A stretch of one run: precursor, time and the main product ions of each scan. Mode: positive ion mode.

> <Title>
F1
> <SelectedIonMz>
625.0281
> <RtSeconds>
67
# MZ	rel. int. (%)
393.970	4
475.991	5
477.988	7
540.005	15
558.016	5
622.028	100
623.030	24

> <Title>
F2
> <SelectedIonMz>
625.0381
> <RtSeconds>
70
# MZ	rel. int. (%)
393.970	5
477.985	5
540.007	14
558.018	5
622.029	100
623.034	27

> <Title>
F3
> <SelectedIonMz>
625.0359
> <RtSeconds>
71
# MZ	rel. int. (%)
477.988	5
540.004	14
558.015	4
622.028	100
623.032	27

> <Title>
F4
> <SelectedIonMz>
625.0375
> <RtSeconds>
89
# MZ	rel. int. (%)
393.970	4
455.986	4
477.988	7
540.006	15
558.018	7
622.028	100
623.030	23

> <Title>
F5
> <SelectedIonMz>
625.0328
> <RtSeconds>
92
# MZ	rel. int. (%)
477.988	6
540.007	16
622.028	100
623.029	26

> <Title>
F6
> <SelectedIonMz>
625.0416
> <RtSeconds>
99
# MZ	rel. int. (%)
477.989	6
540.005	13
558.014	4
622.029	100
623.032	23

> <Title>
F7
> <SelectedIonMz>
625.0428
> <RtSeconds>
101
# MZ	rel. int. (%)
393.974	4
475.993	5
477.991	7
540.006	18
558.015	6
622.029	100
623.033	28

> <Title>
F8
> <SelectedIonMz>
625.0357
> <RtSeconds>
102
# MZ	rel. int. (%)
477.988	6
540.005	14
558.017	6
622.028	100
623.031	26

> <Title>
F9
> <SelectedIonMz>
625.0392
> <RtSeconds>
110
# MZ	rel. int. (%)
455.989	4
475.995	4
477.991	8
540.005	17
558.016	5
622.028	100
623.031	24

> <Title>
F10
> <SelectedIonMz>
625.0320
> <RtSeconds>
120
# MZ	rel. int. (%)
477.988	6
540.006	18
558.018	5
622.029	100
623.033	26

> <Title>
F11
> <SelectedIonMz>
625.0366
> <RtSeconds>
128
# MZ	rel. int. (%)
477.989	6
540.006	15
558.018	4
622.030	100
623.032	25

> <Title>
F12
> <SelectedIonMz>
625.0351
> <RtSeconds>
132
# MZ	rel. int. (%)
393.970	5
477.989	6
540.007	14
558.020	5
622.029	100
623.036	26

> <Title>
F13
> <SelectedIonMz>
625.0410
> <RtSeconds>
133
# MZ	rel. int. (%)
477.988	6
540.007	16
558.018	5
622.030	100
623.032	27

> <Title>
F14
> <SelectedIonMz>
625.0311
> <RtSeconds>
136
# MZ	rel. int. (%)
477.988	6
540.003	15
558.016	6
622.027	100
623.029	25

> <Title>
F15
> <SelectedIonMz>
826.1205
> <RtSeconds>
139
# MZ	rel. int. (%)
188.071	75
189.072	19
205.095	26
622.028	100
623.033	17

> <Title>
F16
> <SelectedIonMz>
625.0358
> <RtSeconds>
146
# MZ	rel. int. (%)
475.991	4
477.992	7
540.005	12
558.012	4
622.028	100
623.029	26

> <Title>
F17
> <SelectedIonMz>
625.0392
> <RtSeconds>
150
# MZ	rel. int. (%)
477.988	5
540.008	14
558.012	4
622.031	100
623.033	26

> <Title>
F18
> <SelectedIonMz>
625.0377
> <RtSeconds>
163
# MZ	rel. int. (%)
475.993	5
477.989	8
540.007	15
622.031	100
623.031	29

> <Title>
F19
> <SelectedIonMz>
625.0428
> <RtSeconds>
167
# MZ	rel. int. (%)
477.987	7
540.006	14
622.028	100
623.032	28

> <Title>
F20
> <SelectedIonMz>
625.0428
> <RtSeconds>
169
# MZ	rel. int. (%)
477.993	7
540.008	15
541.006	4
558.016	5
622.030	100
623.034	27

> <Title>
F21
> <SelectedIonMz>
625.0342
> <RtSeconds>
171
# MZ	rel. int. (%)
477.991	5
540.006	14
558.014	6
622.028	100
623.030	27

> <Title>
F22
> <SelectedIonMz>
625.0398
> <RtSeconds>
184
# MZ	rel. int. (%)
477.988	5
540.008	13
622.029	100
623.036	24

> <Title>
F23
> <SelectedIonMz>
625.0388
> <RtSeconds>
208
# MZ	rel. int. (%)
477.987	6
540.006	15
558.020	5
622.029	100
623.034	24

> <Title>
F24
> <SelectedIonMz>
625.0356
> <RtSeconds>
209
# MZ	rel. int. (%)
393.972	4
477.988	6
540.008	12
558.016	5
622.030	100
623.033	24

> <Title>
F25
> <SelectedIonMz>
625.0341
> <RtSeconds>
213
# MZ	rel. int. (%)
477.991	5
540.005	13
558.017	4
622.029	100
623.033	26

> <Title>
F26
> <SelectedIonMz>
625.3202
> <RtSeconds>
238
# MZ	rel. int. (%)
393.971	5
413.979	6
455.991	4
475.998	4
477.988	8
540.004	16
558.013	6
622.030	100
623.033	30

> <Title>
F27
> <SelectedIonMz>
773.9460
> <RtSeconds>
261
# MZ	rel. int. (%)
126.020	5
462.270	24
463.271	10
480.278	100
481.279	19
482.287	6
498.288	24
499.296	6
516.291	5

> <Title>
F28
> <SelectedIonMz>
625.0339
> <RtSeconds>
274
# MZ	rel. int. (%)
393.972	5
475.998	4
477.991	6
540.006	15
558.015	5
622.029	100
623.032	25

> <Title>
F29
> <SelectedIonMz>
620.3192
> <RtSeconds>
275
# MZ	rel. int. (%)
289.941	7
290.927	4
331.956	10
351.962	10
353.957	5
373.962	5
393.973	15
413.979	9
415.974	11
416.958	4
455.989	15
457.979	6
475.992	18
477.989	33
478.989	5
540.006	100
541.006	10
558.017	26

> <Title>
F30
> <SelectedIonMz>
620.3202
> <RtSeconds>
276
# MZ	rel. int. (%)
125.990	4
287.946	5
289.936	5
290.928	5
291.935	5
329.957	4
331.954	10
333.949	4
351.961	5
373.965	6
393.970	15
413.979	10
415.973	13
455.988	16
475.993	22
477.990	33
540.007	100
541.007	9
558.016	35

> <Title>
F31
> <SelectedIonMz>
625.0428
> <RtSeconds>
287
# MZ	rel. int. (%)
455.990	4
477.989	7
540.007	16
558.018	5
622.030	100
623.032	24

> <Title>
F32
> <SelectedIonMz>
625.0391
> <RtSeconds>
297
# MZ	rel. int. (%)
455.991	4
477.990	6
540.007	12
558.017	5
622.029	100
623.031	25

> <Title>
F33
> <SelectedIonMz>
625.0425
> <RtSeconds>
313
# MZ	rel. int. (%)
477.990	6
540.006	14
558.016	5
622.028	100
623.033	23

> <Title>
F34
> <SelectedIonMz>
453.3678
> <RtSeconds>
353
# MZ	rel. int. (%)
209.196	4
210.185	100
211.191	14
227.213	12
228.216	5

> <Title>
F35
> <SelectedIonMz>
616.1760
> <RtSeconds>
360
# MZ	rel. int. (%)
437.197	2
498.162	2
543.151	2
555.171	2
556.157	2
557.165	39
558.166	10
559.154	5
614.187	6
614.464	2
616.176	100

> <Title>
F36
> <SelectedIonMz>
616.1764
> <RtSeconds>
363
# MZ	rel. int. (%)
498.150	3
555.166	3
557.165	46
558.165	18
559.166	5
614.178	7
616.177	100

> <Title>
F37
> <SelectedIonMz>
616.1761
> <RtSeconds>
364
# MZ	rel. int. (%)
498.146	3
543.140	2
555.159	4
557.164	51
558.168	15
559.170	3
614.182	7
616.177	100

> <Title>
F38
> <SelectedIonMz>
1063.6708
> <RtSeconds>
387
# MZ	rel. int. (%)
104.107	35
184.071	15
185.082	4
483.251	5
502.341	4
520.243	4
520.337	100
521.336	32
522.344	6
542.322	37
543.325	13
544.236	5
544.270	6
544.337	89
545.344	25
546.327	5
623.439	5
1061.656	7
1063.671	27

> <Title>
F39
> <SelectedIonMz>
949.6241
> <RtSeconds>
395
# MZ	rel. int. (%)
104.106	11
184.048	6
184.074	100
185.077	4
213.128	6
496.340	48
497.336	11
498.267	7
498.342	5
518.323	9

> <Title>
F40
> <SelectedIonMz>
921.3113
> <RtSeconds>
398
# MZ	rel. int. (%)
282.279	100
283.287	15
284.283	6
300.287	17
301.293	4

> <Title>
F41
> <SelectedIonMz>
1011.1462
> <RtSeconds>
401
# MZ	rel. int. (%)
104.107	35
496.329	18
518.315	100
519.330	16
549.641	8
992.665	6

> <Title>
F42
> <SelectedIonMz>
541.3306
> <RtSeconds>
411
# MZ	rel. int. (%)
104.106	100
146.981	14
184.071	10
240.108	7
339.285	19
437.375	6
485.262	87
486.264	11
501.234	4
504.344	13

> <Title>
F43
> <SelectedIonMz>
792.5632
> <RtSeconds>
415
# MZ	rel. int. (%)
120.956	4
129.100	4
184.071	100
185.081	12
598.020	4
605.552	8
651.535	10
652.545	11

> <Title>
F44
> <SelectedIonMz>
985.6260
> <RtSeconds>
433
# MZ	rel. int. (%)
145.999	4
220.068	4
461.250	6
462.257	4
482.330	5
504.253	13
504.307	100
505.264	4
505.310	22
506.298	4
616.224	4

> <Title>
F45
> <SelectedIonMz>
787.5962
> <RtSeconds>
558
# MZ	rel. int. (%)
184.073	100
185.076	13
186.076	4
783.569	7
784.584	13
785.585	7

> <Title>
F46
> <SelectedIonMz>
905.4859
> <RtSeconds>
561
# MZ	rel. int. (%)
266.946	7
268.002	25
269.001	7
270.008	8
283.022	8
283.997	67
285.001	20
303.986	13
305.981	100
306.987	13
307.989	15
322.014	9
341.302	10
504.298	6
535.253	6
565.269	6
605.536	7
627.530	25
628.558	9
637.471	6
762.394	6
905.483	17

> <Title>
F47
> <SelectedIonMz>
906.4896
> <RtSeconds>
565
# MZ	rel. int. (%)
86.095	6
184.071	18
239.234	6
268.006	38
281.991	9
283.014	14
284.000	21
303.983	8
305.981	100
306.984	24
307.982	9
322.011	12
324.017	8
341.304	7
395.033	7
569.181	6
626.467	8
627.537	20
628.514	11
628.552	11
810.664	7
904.479	15

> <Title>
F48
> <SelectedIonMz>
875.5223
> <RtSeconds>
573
# MZ	rel. int. (%)
104.104	12
146.978	6
184.072	21
224.082	5
268.001	49
268.997	6
270.016	6
281.979	7
283.998	100
284.996	11
286.007	6
305.981	9
321.996	12
345.159	5
478.324	6
523.223	7
525.251	7
562.277	9
575.400	7
575.506	28
576.497	10
842.513	6

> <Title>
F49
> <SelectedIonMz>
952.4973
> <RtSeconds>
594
# MZ	rel. int. (%)
86.094	11
184.045	8
184.073	100
268.005	17
283.996	24
305.981	20
322.013	8
324.025	8
389.901	9
405.903	19
562.245	7
588.274	8
732.551	8
780.541	18
781.569	17
782.570	11
784.568	14
788.623	9
790.531	9
804.562	8
812.504	10
813.524	8

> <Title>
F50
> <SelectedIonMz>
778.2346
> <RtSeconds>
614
# MZ	rel. int. (%)
184.072	100
223.064	31
224.061	9
281.053	12
285.012	13
297.083	12
299.056	39
300.063	9
341.015	7
355.069	89
356.075	25
357.068	21
359.030	23
361.027	9
371.066	8
371.102	35
372.105	10
373.088	12
385.272	25
429.085	26
431.087	13
445.121	10

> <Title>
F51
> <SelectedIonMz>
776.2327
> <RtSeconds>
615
# MZ	rel. int. (%)
149.044	14
167.056	14
184.070	22
223.066	37
281.049	17
285.007	18
299.064	56
300.060	11
355.068	100
356.071	26
357.067	22
359.029	17
360.031	17
361.024	9
371.098	19
372.100	9
385.268	25
386.270	10
392.292	16
429.096	17
430.092	12
445.121	11

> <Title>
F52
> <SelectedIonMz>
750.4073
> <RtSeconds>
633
# MZ	rel. int. (%)
117.070	7
119.082	8
153.030	8
184.075	19
185.075	6
190.899	7
198.093	6
229.042	6
249.839	5
264.271	5
305.232	6
361.272	11
420.315	5
513.170	6
577.490	5
577.531	6
656.320	8
709.324	23
709.380	100
710.388	54
711.383	43
712.376	15

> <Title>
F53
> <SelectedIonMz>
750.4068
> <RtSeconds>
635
# MZ	rel. int. (%)
97.056	5
105.061	6
133.093	5
135.085	4
142.056	6
149.129	4
184.073	14
219.212	5
263.233	4
269.226	5
326.321	6
361.273	10
392.306	5
709.245	4
709.380	100
710.375	30
710.497	5
711.386	31
712.387	10

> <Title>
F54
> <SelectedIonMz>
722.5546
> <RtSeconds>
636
# MZ	rel. int. (%)
121.099	7
142.939	5
170.075	4
173.093	4
184.074	5
551.321	5
722.552	100

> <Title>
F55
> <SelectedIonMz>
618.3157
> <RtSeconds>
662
# MZ	rel. int. (%)
152.037	37
211.091	33
289.919	31
333.070	100
335.070	44
336.962	32
351.968	54
393.983	30
434.962	34
477.979	48
521.225	31
522.235	36
523.230	32
540.011	81
558.017	89
558.483	33
559.495	39

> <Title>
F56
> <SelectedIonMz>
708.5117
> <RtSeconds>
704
# MZ	rel. int. (%)
142.941	10
164.922	5
184.070	7
222.878	6
439.205	12
495.264	82
496.271	27
497.272	6
551.332	100
552.268	4
552.333	41
553.331	4
607.335	10
607.389	86
608.394	38
609.408	9
663.372	5
663.455	62
664.455	30
665.448	4

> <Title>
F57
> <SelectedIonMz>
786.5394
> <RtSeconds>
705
# MZ	rel. int. (%)
122.094	7
124.087	88
125.087	4
146.981	7
164.003	8
178.969	5
184.075	100
185.079	6
495.281	6
511.325	6
551.314	11
607.405	9
663.453	11
664.473	5
784.579	5

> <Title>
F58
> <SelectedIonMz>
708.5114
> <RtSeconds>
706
# MZ	rel. int. (%)
184.073	5
439.203	13
495.267	82
496.271	26
497.266	5
551.328	100
552.332	34
553.345	6
607.391	99
608.397	34
609.403	8
663.456	56
664.457	27
665.458	5

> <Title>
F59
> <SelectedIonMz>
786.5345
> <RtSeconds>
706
# MZ	rel. int. (%)
124.086	100
125.090	10
181.988	4
184.070	79
185.074	11
495.267	8
496.269	5
551.327	9
552.315	4
607.387	12
608.391	6
663.477	9
664.463	6
783.170	4

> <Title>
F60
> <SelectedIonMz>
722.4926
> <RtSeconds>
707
# MZ	rel. int. (%)
142.938	5
219.025	5
495.264	22
496.267	5
551.331	29
552.297	5
552.335	7
607.388	38
608.397	8
663.457	8
664.460	7
685.365	7
685.436	100
686.427	5

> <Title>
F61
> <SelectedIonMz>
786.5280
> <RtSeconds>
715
# MZ	rel. int. (%)
124.039	8
124.089	11
124.998	10
125.094	10
184.075	100
299.103	7
443.249	6
682.359	6
747.003	8

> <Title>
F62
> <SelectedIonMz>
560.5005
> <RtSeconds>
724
# MZ	rel. int. (%)
254.833	4
560.499	100

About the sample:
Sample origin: Mus musculus
MS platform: maXis
Preparation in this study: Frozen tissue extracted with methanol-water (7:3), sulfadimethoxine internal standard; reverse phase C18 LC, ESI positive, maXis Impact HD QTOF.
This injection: background: antibiotic treated (ampicillin, vancomycin, neomycin, metronidazole); extract: methanol-water (7:3); treatment: gavage of Tyrosocholic acid; health: healthy; material: esophagus; method: C18 reverse phase, ESI positive, maXis Impact HD
Data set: Antibiotic Mice All Tissue
Accession: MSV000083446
